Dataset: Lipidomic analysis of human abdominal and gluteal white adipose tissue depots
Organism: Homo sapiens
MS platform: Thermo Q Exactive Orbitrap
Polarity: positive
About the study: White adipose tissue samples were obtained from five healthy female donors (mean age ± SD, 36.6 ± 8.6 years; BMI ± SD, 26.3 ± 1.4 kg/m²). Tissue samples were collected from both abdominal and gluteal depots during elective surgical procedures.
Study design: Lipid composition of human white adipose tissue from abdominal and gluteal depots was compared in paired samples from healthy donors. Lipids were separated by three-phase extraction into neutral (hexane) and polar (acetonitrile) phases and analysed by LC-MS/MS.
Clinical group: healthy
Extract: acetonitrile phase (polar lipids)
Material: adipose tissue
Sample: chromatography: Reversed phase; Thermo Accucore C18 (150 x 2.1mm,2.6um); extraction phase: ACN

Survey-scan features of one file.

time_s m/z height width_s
1735 328.2570 5.3e4 24
1735 324.2175 5.0e4 37
1738 403.2336 2.0e5 1336
1738 536.8037 1.3e5 374
1740 353.2306 7.3e4 371
1740 307.1906 6.3e4 313
1740 701.7952 5.9e4 56
1740 532.9003 5.5e4 32
1740 853.7307 5.1e4 45
1740 353.9017 4.8e4 27
1743 592.5426 9.8e4 603
1743 402.3585 6.0e4 278
1743 502.4114 5.7e4 19
1743 347.3163 5.4e4 48
1746 601.5244 7.1e4 50
1746 303.2900 7.1e4 109
1746 494.3549 4.6e4 27
1748 557.4464 9.0e4 1086
1748 698.5944 6.2e4 93
1748 684.4907 5.9e4 45
1748 329.1599 5.7e4 260
1748 399.3477 4.9e4 21
1751 336.3114 1.2e5 1269
1751 456.3177 5.1e4 21
1751 312.2533 5.1e4 24
1754 289.2744 1.2e5 784
1754 268.2124 1.1e5 957
1754 601.4725 6.3e4 396
1754 261.1492 6.2e4 85
1754 518.8845 5.7e4 13
1756 331.0028 3.9e5 672
1756 538.8009 1.3e5 374
1756 265.1805 1.1e5 1333
1759 604.7914 1.1e5 390
1759 314.2778 8.0e4 889
1759 336.2386 6.5e4 37
1759 358.2011 6.1e4 109
1759 518.3705 4.6e4 19
1762 473.3251 5.7e4 37
1764 259.1910 1.5e5 448
1764 470.8130 1.2e5 361
1764 391.3420 6.0e4 193
1764 659.5140 5.4e4 40
1764 315.1789 5.0e4 24
1767 326.3424 5.8e4 98
1767 311.2951 5.6e4 53
1770 646.3813 3.2e5 752
1770 631.8103 1.0e5 363
1772 600.4691 1.8e5 1019
1772 483.4098 1.6e5 1342
1772 283.1525 5.9e4 88
1775 325.2376 5.5e4 64
1775 310.2378 5.1e4 35
1778 414.8507 5.9e4 90
1778 894.8109 5.8e4 34
1778 464.8952 5.6e4 27
1778 627.2377 5.4e4 111
1780 442.3023 2.2e5 667
1780 647.3849 1.2e5 536
1780 537.3960 6.4e4 122
1780 500.9068 5.7e4 45
1780 532.3855 5.6e4 32
1783 277.1289 1.6e5 833
1783 674.7757 1.0e5 337
1783 267.1209 5.9e4 27
1783 657.5869 5.8e4 69
1786 269.2481 9.5e4 1261
1786 614.9034 6.8e4 111
1786 409.2572 6.3e4 16
1786 408.9176 6.3e4 170
1786 502.4113 5.7e4 24
1786 267.2324 5.0e4 27
1788 284.9619 2.7e5 438
1788 280.1631 2.4e5 707
1788 308.2802 1.0e5 905
1793 464.3751 5.7e4 27
1796 613.5612 6.2e4 72
1796 356.3893 5.8e4 79
1799 410.8572 4.9e5 579
1799 371.8853 7.4e4 630
1799 353.9015 5.5e4 16
1801 291.2536 1.9e5 1213
1801 263.1647 6.6e4 141
1801 409.2722 5.0e4 26
1804 313.1627 5.6e4 66
1804 460.2934 5.0e4 27
1807 864.7663 3.1e5 289
1807 892.7970 2.5e5 24
1807 866.7811 2.2e5 265
1807 906.7763 2.0e5 16
1807 890.7829 1.9e5 19
1807 838.7509 1.9e5 369
1807 878.7436 1.7e5 244
1807 836.7351 1.4e5 154
1807 905.7601 1.2e5 61
1807 862.7517 1.1e5 292
1807 849.7748 1.0e5 374
1807 876.7388 8.3e4 50
1807 853.7318 7.4e4 16
1807 684.6143 5.9e4 40
1807 835.7724 5.8e4 58
1809 439.8728 1.1e5 886
1809 315.2537 1.1e5 501
1809 687.2031 7.2e4 135
1809 601.4723 6.0e4 66
1809 367.2466 5.6e4 130
1812 808.7537 7.4e4 204
1812 363.1721 7.2e4 34
1812 276.8790 7.0e4 225
1812 352.2469 6.4e4 135
1812 409.3731 5.6e4 16
1812 601.5244 5.6e4 98
1812 981.7772 5.5e4 24
1815 522.3861 9.7e4 446
1817 336.2387 6.2e4 19
1817 391.3421 6.0e4 24
1820 488.3594 8.1e4 1088
1823 456.3183 5.4e4 21
1823 531.4095 5.4e4 13
1823 494.3547 4.8e4 24
1825 270.2797 1.4e5 342
1825 371.1020 9.1e4 565
1825 701.2559 6.2e4 156
1825 761.2219 5.7e4 16
1828 422.3274 1.6e5 56
1828 253.1805 1.3e5 234
1828 699.7977 9.1e4 329
1828 665.4621 7.5e4 838
1828 537.1674 7.3e4 45
1828 255.1960 7.2e4 87
1828 450.3589 7.1e4 29
1828 876.7393 6.7e4 122
1828 701.7952 5.9e4 53
1831 672.5270 7.5e4 680
1831 326.3425 5.6e4 32
1831 829.8127 5.5e4 32
1833 385.1549 1.7e5 736
1833 268.1995 9.4e4 1226
1833 660.2922 7.2e4 217
1833 464.8955 5.8e4 40
1836 437.8762 3.1e5 1124
1836 575.8486 8.6e4 752
1839 265.2169 1.1e5 653
1839 285.2430 9.5e4 1189
1839 537.3964 5.9e4 24
1839 409.3731 5.0e4 13
1841 478.8450 4.1e5 499
1841 285.2987 8.3e4 1078
1841 307.1904 7.7e4 111
1841 585.4778 6.7e4 382
1841 678.9037 5.2e4 48
1844 383.3163 5.9e4 29
1844 473.3255 5.5e4 40
1846 412.8542 3.2e5 456
1846 283.2637 2.0e5 1761
1846 282.2798 6.9e4 130
1846 409.2578 6.4e4 16
1846 657.5873 5.5e4 37
1849 313.2742 3.9e5 1470
1849 432.3329 7.7e4 1105
1849 357.2043 6.1e4 58
1852 618.3499 2.2e5 792
1852 385.2357 1.4e5 523
1852 251.1632 9.0e4 504
1852 269.1750 6.8e4 584
1852 413.2384 5.4e4 93
1854 336.1294 3.4e5 691
1854 363.2535 1.2e5 557
1854 606.7884 1.1e5 323
1854 740.7664 9.0e4 308
1854 584.5261 8.6e4 1086
1854 337.2166 8.3e4 491
1854 336.2387 6.0e4 29
1857 284.9940 1.6e5 324
1857 966.7845 6.9e4 42
1857 668.8761 6.6e4 21
1857 675.4160 6.3e4 159
1857 839.8426 6.0e4 24
1857 359.8596 5.5e4 72
1860 273.1855 2.2e5 667
1860 571.4618 1.1e5 1258
1860 619.3534 8.6e4 432
1860 906.7765 6.9e4 24
1860 894.8106 6.6e4 29
1860 905.7599 5.7e4 13
1860 326.3426 5.4e4 32
1862 376.2703 1.2e5 576
1862 742.7632 8.3e4 310
1862 670.5638 6.2e4 32
1862 493.1232 5.6e4 27
1865 469.3302 2.5e5 651
1865 455.3144 1.5e5 533
1865 513.4203 1.0e5 1172
1865 643.8364 7.9e4 241
1865 846.4865 7.7e4 454
1865 559.5181 5.4e4 79
1868 314.1475 2.3e5 677
1868 460.3644 1.1e5 1307
1868 464.9125 9.1e4 268
1868 353.9017 5.4e4 37
